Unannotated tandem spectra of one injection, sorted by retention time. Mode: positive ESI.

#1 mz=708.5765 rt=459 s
- 411.3116 [15.3]
- 435.3127 [21.9]
- 437.3206 [8.1]
- 495.2672 [22.4]
- 549.4904 [30.9]
- 551.3251 [39.8]
- 575.5030 [41.9]
- 607.3946 [59.0]
- 663.4539 [81.8]
- 708.5695 [100.0]

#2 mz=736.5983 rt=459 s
- 333.1997 [9.7]
- 351.2211 [11.5]
- 369.3502 [100.0]
- 439.3450 [11.0]
- 463.3376 [7.1]
- 491.3737 [9.3]
- 547.4701 [14.4]
- 575.5035 [28.7]
- 701.5552 [5.8]
- 719.5656 [14.7]

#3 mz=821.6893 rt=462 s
- 638.5856 [49.6]
- 762.5684 [100.0]
- 763.6053 [2.9]
- 819.0229 [5.9]

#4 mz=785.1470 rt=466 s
- 184.0725 [100.0]
- 184.0982 [3.1]
- 185.0702 [3.8]
- 185.0773 [10.1]
- 264.2654 [4.8]
- 455.2433 [4.2]
- 587.6018 [3.6]
- 766.6556 [7.3]
- 767.6500 [23.1]
- 783.1035 [4.1]

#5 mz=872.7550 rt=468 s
- 86.0963 [2.8]
- 184.0721 [10.4]
- 198.0871 [2.1]
- 689.5905 [1.5]
- 801.6902 [5.4]
- 813.5823 [6.6]
- 813.6729 [2.1]
- 814.6190 [2.2]
- 814.6885 [41.5]
- 872.7525 [100.0]

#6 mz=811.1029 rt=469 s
- 184.0728 [43.0]
- 626.5877 [11.9]
- 627.5887 [68.2]
- 628.5914 [16.3]
- 630.6172 [4.6]
- 750.5780 [9.4]
- 751.5815 [100.0]
- 752.5874 [38.9]
- 792.6699 [10.4]
- 793.6721 [7.3]

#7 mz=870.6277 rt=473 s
- 184.0722 [1.8]
- 687.5673 [3.7]
- 751.5975 [2.6]
- 810.6178 [2.0]
- 810.6563 [10.4]
- 811.5607 [12.8]
- 811.5886 [1.8]
- 812.5950 [3.1]
- 812.6419 [1.5]
- 870.6356 [100.0]

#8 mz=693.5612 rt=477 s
- 147.1159 [1.4]
- 295.2072 [2.6]
- 313.2687 [1.0]
- 321.2120 [12.9]
- 321.2543 [1.4]
- 325.2043 [3.0]
- 369.3499 [5.7]
- 377.2282 [3.7]
- 633.4777 [18.0]
- 693.5555 [100.0]

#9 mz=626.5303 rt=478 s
- 327.2541 [20.2]
- 353.2734 [19.5]
- 355.2864 [12.6]
- 381.3058 [11.6]
- 437.3629 [11.9]
- 521.4603 [23.4]
- 591.5073 [10.0]
- 591.5398 [12.7]
- 608.5981 [21.1]
- 626.5378 [100.0]

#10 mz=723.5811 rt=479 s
- 369.3523 [78.3]
- 370.3547 [100.0]
- 426.3182 [4.8]
- 551.3288 [5.0]
- 607.3898 [4.7]
- 663.4545 [13.1]
- 664.4786 [4.6]
- 670.5634 [45.4]
- 688.5696 [25.1]
- 688.6003 [5.0]

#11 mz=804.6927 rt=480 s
- 184.0711 [14.8]
- 185.0751 [5.2]
- 186.0769 [3.5]
- 413.2657 [1.4]
- 414.2712 [1.0]
- 493.4258 [1.0]
- 621.4877 [1.7]
- 745.4742 [2.2]
- 769.6364 [6.5]
- 804.6913 [100.0]

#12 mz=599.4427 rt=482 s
- 59.0635 [0.7]
- 231.0971 [12.1]
- 313.2753 [1.1]
- 564.5038 [7.8]
- 599.4363 [100.0]

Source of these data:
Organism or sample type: Homo sapiens
Material: plasma
Dataset: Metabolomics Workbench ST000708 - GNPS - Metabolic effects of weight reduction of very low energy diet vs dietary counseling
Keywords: Metabolomics Workbench, ST000708, MS analysis
